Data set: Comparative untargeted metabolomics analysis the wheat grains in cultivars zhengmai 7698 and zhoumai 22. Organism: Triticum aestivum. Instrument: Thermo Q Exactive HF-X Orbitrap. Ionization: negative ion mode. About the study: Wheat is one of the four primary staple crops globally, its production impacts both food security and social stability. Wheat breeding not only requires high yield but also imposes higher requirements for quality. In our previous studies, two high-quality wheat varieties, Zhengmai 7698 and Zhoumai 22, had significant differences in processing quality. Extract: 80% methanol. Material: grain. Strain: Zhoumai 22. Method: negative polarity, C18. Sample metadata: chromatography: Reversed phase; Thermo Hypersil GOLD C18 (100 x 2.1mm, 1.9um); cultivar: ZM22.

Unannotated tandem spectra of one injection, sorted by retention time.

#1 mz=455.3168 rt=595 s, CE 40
> 109.0648|0.253
> 112.9845|0.535
> 114.9889|0.172
> 182.9778|0.065
> 248.9629|0.072
> 250.9677|0.120
> 300.9646|0.052
> 301.0067|0.161
> 353.2913|0.104
> 355.3055|0.130
> 383.3423|0.045
> 395.2957|0.331
> 411.3271|1.000
> 455.3184|0.953

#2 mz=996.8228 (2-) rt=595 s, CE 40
> 218.0037|1.000
> 218.0300|0.851
> 218.3942|0.245
> 300.9702|0.350
> 946.7492|0.370
> 1122.9935|0.300
> 1164.3534|0.289
> 1430.0437|0.354

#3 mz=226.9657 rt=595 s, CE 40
> 78.9578|0.096
> 86.9934|0.065
> 92.9950|0.050
> 102.9875|0.113
> 114.9877|0.153
> 130.9827|0.721
> 140.9960|0.040
> 142.9931|0.095
> 152.9948|0.300
> 158.9777|1.000
> 162.9998|0.066
> 178.9940|0.065
> 187.0023|0.050
> 206.9896|0.073

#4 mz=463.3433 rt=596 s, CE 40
> 65.0025|0.127
> 102.9489|0.185
> 125.0235|1.000
> 146.9390|0.191
> 190.9294|0.218
> 214.0699|0.126
> 214.1037|0.115
> 214.1398|0.609
> 214.1798|0.211
> 221.7580|0.193
> 274.1943|0.119
> 301.0026|0.195
> 342.3367|0.103
> 419.3577|0.150

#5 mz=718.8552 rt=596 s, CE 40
> 144.1765|0.143
> 146.0708|0.141
> 174.9577|0.186
> 216.0169|1.000
> 216.0439|0.634
> 255.2343|0.172
> 301.0042|0.324
> 368.0058|0.152
> 490.2991|0.154

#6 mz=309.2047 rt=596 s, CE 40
> 96.9590|0.200
> 104.9528|0.317
> 112.9858|0.048
> 241.2173|1.000
> 301.0041|0.071

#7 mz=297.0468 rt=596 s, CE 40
> 92.9275|0.061
> 132.9806|0.089
> 149.0088|0.509
> 160.9755|0.194
> 228.9907|0.049
> 248.9993|0.046
> 251.2414|0.060
> 253.2567|0.085
> 256.9880|0.110
> 264.9853|0.213
> 276.9927|0.093
> 279.2361|0.043
> 281.0199|0.082
> 297.0475|1.000

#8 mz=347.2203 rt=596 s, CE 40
> 279.2331|1.000
> 300.9855|0.067
> 306.9814|0.046
> 347.2209|0.545

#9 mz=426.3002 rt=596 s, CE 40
> 112.9858|0.300
> 147.0459|0.263
> 164.0706|0.547
> 221.7449|0.151
> 221.7658|0.146
> 222.9637|0.242
> 300.9747|0.150
> 426.3052|1.000

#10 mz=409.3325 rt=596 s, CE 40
> 78.9579|0.434
> 96.9686|0.042
> 152.9951|1.000
> 409.3316|0.089

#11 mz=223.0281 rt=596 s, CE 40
> 74.9896|0.086
> 93.0002|0.020
> 149.0088|0.076
> 154.9947|0.006
> 182.9897|0.008
> 202.9961|0.009
> 206.9966|0.040
> 223.0281|1.000

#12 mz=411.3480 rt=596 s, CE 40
> 78.9579|0.058
> 152.9948|0.106
> 153.9988|0.032
> 155.0001|0.053
> 206.8985|0.026
> 213.8312|0.241
> 223.2076|0.051
> 239.2025|0.030
> 300.9760|0.039
> 301.0139|0.026
> 347.3329|0.033
> 365.3453|0.035
> 395.2958|0.032
> 411.3486|1.000

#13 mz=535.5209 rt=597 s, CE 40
> 254.2533|0.100
> 274.8773|0.026
> 297.0469|0.029
> 297.2912|0.646
> 300.9875|0.193
> 361.0331|0.028
> 398.9697|0.038
> 535.5209|1.000

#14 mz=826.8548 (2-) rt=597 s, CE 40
> 279.2331|1.000
> 301.0036|0.093
> 711.1252|0.042
> 766.5398|0.881

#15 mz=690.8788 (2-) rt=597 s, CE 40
> 121.7477|0.318
> 181.7588|0.322
> 221.7304|0.406
> 221.7520|0.760
> 255.2343|0.652
> 300.9752|1.000
> 301.0330|0.386
> 446.8914|0.336
> 499.4536|0.443
> 689.0627|0.339
> 833.9685|0.392

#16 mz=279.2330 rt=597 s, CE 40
> 279.1430|0.009
> 279.1646|0.006
> 279.1849|0.031
> 279.2009|0.043
> 279.2329|1.000

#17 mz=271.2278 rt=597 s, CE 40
> 84.0928|0.024
> 88.9091|0.020
> 202.9957|0.037
> 204.9910|0.047
> 211.0017|0.042
> 223.2105|0.022
> 225.2220|0.462
> 250.9949|0.046
> 271.2279|1.000

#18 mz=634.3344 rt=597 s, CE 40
> 52.9737|0.149
> 106.0727|0.159
> 112.9857|0.450
> 177.0490|0.166
> 300.9918|1.000
> 471.9344|0.176

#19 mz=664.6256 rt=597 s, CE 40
> 83.8894|0.167
> 125.0974|0.684
> 201.1151|0.525
> 221.7502|0.376
> 221.7705|0.243
> 225.2227|0.206
> 255.2362|0.500
> 267.2357|0.221
> 300.9824|0.318
> 301.0253|0.199
> 365.3471|0.293
> 404.3529|0.168
> 406.3723|0.200
> 664.6256|1.000

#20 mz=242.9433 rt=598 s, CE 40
> 118.9651|0.140
> 146.9601|0.747
> 174.9552|1.000

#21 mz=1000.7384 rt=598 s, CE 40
> 78.9587|0.129
> 204.8343|0.041
> 254.0568|0.044
> 279.2332|1.000
> 300.9770|0.226
> 301.0189|0.065
> 710.3114|0.059
> 1000.7411|0.624

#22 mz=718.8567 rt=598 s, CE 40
> 83.9111|0.088
> 167.1413|0.117
> 184.1789|0.096
> 280.2394|0.101
> 300.9907|1.000
> 348.2327|0.129
> 453.8536|0.122
> 546.7032|0.103
> 659.2211|0.102
> 710.4149|0.326
> 716.4983|0.140

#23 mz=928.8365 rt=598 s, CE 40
> 213.8167|1.000
> 225.9981|0.052
> 254.9070|0.056
> 301.0009|0.222
> 562.8452|0.053
> 699.0817|0.060

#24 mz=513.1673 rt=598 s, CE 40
> 104.9529|0.424
> 110.9755|0.069
> 112.9845|1.000
> 177.2160|0.073
> 180.9740|0.090
> 184.8982|0.071
> 197.0282|0.068
> 240.9326|0.224
> 241.2171|0.338
> 248.9636|0.101
> 256.7535|0.059
> 300.9791|0.318
> 308.9216|0.125
> 309.2050|0.432

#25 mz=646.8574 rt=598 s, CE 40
> 90.0975|0.332
> 190.1903|0.356
> 301.0051|1.000
> 345.0524|0.335
> 423.4066|0.362
> 628.2582|0.350
> 639.7224|0.417

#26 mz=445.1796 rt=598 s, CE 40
> 89.9515|0.101
> 94.9976|0.086
> 104.9529|0.636
> 105.9325|0.096
> 109.0655|0.108
> 112.9846|0.958
> 216.1366|0.884
> 240.9330|0.362
> 241.2173|0.677
> 296.0694|0.106
> 300.9864|0.343
> 309.2054|1.000
> 314.6873|0.098

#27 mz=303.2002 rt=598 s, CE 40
> 59.0126|0.642
> 79.9561|0.653
> 80.9647|0.193
> 112.9853|0.148
> 205.1988|0.209
> 216.1165|0.207
> 216.1544|0.206
> 216.9931|0.099
> 221.7483|0.131
> 221.7694|0.103
> 259.2431|1.000
> 282.9843|0.086
> 300.9841|0.136
> 303.1987|0.715

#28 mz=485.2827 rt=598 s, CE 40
> 53.9196|0.036
> 53.9229|0.009
> 62.9631|0.032
> 78.9579|0.017
> 216.0777|0.034
> 255.2358|0.006
> 257.2411|0.007
> 280.1278|0.015
> 300.9754|0.007
> 301.0118|0.006
> 421.3183|0.013
> 469.2523|0.038
> 470.2655|0.006
> 485.2828|1.000

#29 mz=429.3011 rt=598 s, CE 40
> 89.0240|0.165
> 107.0488|0.152
> 109.0572|0.052
> 109.0645|0.233
> 115.9209|0.091
> 157.0108|0.167
> 259.2088|0.049
> 277.2580|0.094
> 300.9945|0.168
> 357.2805|0.057
> 367.3057|0.080
> 370.2936|0.112
> 385.3115|0.752
> 429.2990|1.000

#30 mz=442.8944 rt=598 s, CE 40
> 102.9557|1.000
> 109.0648|0.707
> 110.9764|0.057
> 112.9858|0.253
> 114.0167|0.062
> 170.9458|0.195
> 238.9317|0.461
> 289.2588|0.207
> 300.9630|0.128
> 301.0049|0.329
> 381.3237|0.107
> 399.3281|0.407
> 415.4842|0.086
> 423.0068|0.068

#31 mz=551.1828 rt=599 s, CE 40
> 112.9846|1.000
> 152.9948|0.046
> 180.9724|0.115
> 248.9605|0.056
> 255.2330|0.166
> 279.2331|0.422
> 300.9923|0.051
> 347.2207|0.672
> 415.2089|0.085
> 483.2730|0.166

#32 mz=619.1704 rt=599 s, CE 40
> 72.9930|0.060
> 112.9845|1.000
> 180.9752|0.142
> 212.2190|0.081
> 225.9867|0.070
> 248.9624|0.143
> 255.2373|0.103
> 279.2375|0.322
> 300.9687|0.217
> 301.0109|0.216
> 347.2213|0.502
> 367.0294|0.080
> 483.2757|0.085

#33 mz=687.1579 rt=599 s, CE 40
> 59.0131|0.246
> 112.9845|0.751
> 115.9907|0.098
> 137.0055|0.104
> 180.9753|0.134
> 215.7616|1.000
> 248.9616|0.228
> 279.2365|0.311
> 281.2522|0.207
> 300.9882|0.334
> 347.2233|0.270
> 483.2035|0.139

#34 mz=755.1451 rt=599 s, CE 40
> 63.9382|0.094
> 78.9580|0.533
> 107.9052|0.099
> 112.9858|0.328
> 152.9965|0.416
> 173.0743|0.090
> 190.9331|0.092
> 279.2327|1.000
> 280.2392|0.112
> 300.9764|0.558
> 554.6074|0.135
> 627.9678|0.091
> 679.1612|0.109
> 710.3488|0.266

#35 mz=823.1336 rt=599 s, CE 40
> 96.1154|0.259
> 112.9853|0.369
> 299.7545|0.271
> 300.9983|1.000

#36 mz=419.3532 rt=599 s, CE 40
> 81.0337|0.007
> 109.9675|0.008
> 122.0374|0.011
> 141.1282|0.009
> 213.8600|0.120
> 271.3237|0.006
> 301.0017|0.028
> 377.3492|0.012
> 417.3379|0.030
> 419.3541|1.000

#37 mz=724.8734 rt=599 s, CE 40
> 88.0115|0.087
> 102.8838|0.084
> 112.9856|0.109
> 134.0549|0.093
> 214.9739|0.215
> 214.9994|1.000
> 301.0110|0.196
> 360.8299|0.107
> 520.6714|0.104
> 647.3563|0.109
> 659.0574|0.105

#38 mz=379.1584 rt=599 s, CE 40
> 99.9247|0.590
> 100.9324|0.070
> 115.9197|0.260
> 116.9275|0.853
> 146.9605|0.151
> 174.9555|0.317
> 242.9435|0.078
> 379.1584|1.000

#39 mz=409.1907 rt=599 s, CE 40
> 78.9579|0.254
> 118.9652|0.077
> 146.9618|0.028
> 152.9951|0.591
> 160.9762|0.142
> 279.2334|0.048
> 300.9901|0.054
> 361.1690|0.053
> 379.1813|0.039
> 381.1973|0.049
> 409.1890|1.000

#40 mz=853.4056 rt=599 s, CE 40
> 112.9856|0.364
> 279.2364|0.669
> 300.9628|0.375
> 301.0051|1.000
> 347.2240|0.428
> 581.4603|0.176
> 650.2106|0.184
> 710.5173|0.332
> 824.6476|0.173

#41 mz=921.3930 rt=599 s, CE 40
> 112.9854|0.158
> 120.0543|0.101
> 151.8688|0.112
> 279.2350|0.237
> 301.0004|1.000
> 347.2243|0.177
> 566.8830|0.119
> 710.9651|0.351
> 731.7286|0.132

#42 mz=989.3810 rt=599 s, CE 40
> 112.9850|0.467
> 144.9305|0.262
> 158.9880|0.347
> 300.9781|1.000
> 462.3103|0.310
> 552.0582|0.304

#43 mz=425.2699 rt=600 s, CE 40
> 96.9598|0.043
> 152.0489|0.025
> 165.0568|0.056
> 179.0365|0.054
> 205.0502|0.180
> 219.0662|0.215
> 220.0738|0.192
> 233.0839|0.017
> 279.2370|0.050
> 288.1379|0.083
> 300.9826|0.090
> 320.1297|0.029
> 381.1720|0.066
> 425.2686|1.000

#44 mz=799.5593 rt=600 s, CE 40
> 122.8392|0.058
> 173.9452|0.061
> 214.0523|1.000
> 221.8880|0.056
> 255.2359|0.072
> 300.9774|0.215
> 301.0178|0.127
> 442.9807|0.057

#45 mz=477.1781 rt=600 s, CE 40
> 78.9587|0.128
> 118.9663|0.098
> 146.9603|0.278
> 152.9953|0.252
> 160.9781|0.093
> 174.9557|0.375
> 214.0367|0.183
> 214.0752|0.073
> 221.7584|0.066
> 300.9623|0.052
> 301.0105|0.047
> 381.2003|0.054
> 409.1899|1.000

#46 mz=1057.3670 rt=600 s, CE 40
> 210.2418|0.271
> 300.9761|1.000
> 301.0178|0.305
> 490.2641|0.241
> 537.2332|0.244
> 711.1088|0.353

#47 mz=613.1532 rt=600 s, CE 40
> 58.0657|0.205
> 78.0723|0.219
> 78.9127|0.201
> 146.9624|0.240
> 174.9567|0.422
> 236.0177|0.234
> 300.9823|1.000
> 409.1964|0.462

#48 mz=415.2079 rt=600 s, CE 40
> 112.9845|0.565
> 152.9963|0.044
> 214.0022|0.120
> 214.0268|0.078
> 279.2328|0.934
> 347.2203|1.000

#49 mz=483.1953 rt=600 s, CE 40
> 78.9579|0.114
> 112.9846|0.480
> 152.9950|0.302
> 227.0360|0.042
> 255.2048|0.042
> 255.2330|1.000
> 279.2331|0.447
> 301.0060|0.050
> 347.2206|0.616

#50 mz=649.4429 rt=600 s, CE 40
> 279.2330|1.000
> 300.9682|0.078
> 301.0100|0.088
> 347.2206|0.825
> 581.4563|0.344

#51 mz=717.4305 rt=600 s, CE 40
> 112.9847|0.222
> 152.8823|0.042
> 255.2353|0.069
> 279.2333|0.956
> 300.9881|0.291
> 347.1749|0.045
> 347.2200|1.000
> 581.4573|0.276
> 711.0621|0.077

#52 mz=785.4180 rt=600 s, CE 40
> 112.9844|0.392
> 170.9135|0.084
> 279.2331|1.000
> 300.9904|0.651
> 347.2217|0.979
> 415.2142|0.111
> 416.4142|0.088
> 436.0570|0.099
> 564.3493|0.085
> 581.4683|0.238
> 711.0512|0.215

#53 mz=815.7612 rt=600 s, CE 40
> 279.2327|1.000
> 300.9877|0.234
> 711.5513|0.065

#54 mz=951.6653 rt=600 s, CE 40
> 279.2333|1.000
> 300.9749|0.256
> 301.0166|0.098
> 347.2203|0.404
> 581.4548|0.667
> 712.6362|0.127

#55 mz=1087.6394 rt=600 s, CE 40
> 112.9849|0.106
> 221.7471|0.195
> 221.7685|0.162
> 265.0975|0.097
> 279.2333|1.000
> 300.9677|0.319
> 301.0242|0.182
> 347.2208|0.617
> 383.7902|0.102
> 415.2192|0.089
> 581.4662|0.328
> 621.0118|0.103
> 649.4468|0.112
> 712.5594|0.100

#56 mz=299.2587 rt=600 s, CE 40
> 59.0127|0.627
> 253.2537|0.054
> 283.0002|0.032
> 299.2594|1.000

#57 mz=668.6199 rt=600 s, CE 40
> 54.0642|0.034
> 88.0400|0.037
> 225.2272|0.046
> 253.2207|0.079
> 255.2370|0.122
> 267.2358|0.044
> 300.9685|0.067
> 301.0094|0.113
> 323.3324|0.330
> 351.3337|0.050
> 369.3430|0.141
> 481.9547|0.036
> 668.6204|1.000

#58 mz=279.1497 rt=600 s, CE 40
> 279.1630|0.011
> 279.1845|0.032
> 279.2011|0.044
> 279.2331|1.000

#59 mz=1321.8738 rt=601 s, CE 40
> 112.9842|0.056
> 120.0667|0.046
> 279.2331|1.000
> 300.9196|0.046
> 300.9653|0.224
> 301.0196|0.199
> 347.2207|0.346
> 581.4562|0.549
> 649.4454|0.093
> 714.6876|0.081
> 883.6772|0.068
> 951.6611|0.081

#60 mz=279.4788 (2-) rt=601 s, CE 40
> 216.6157|1.000
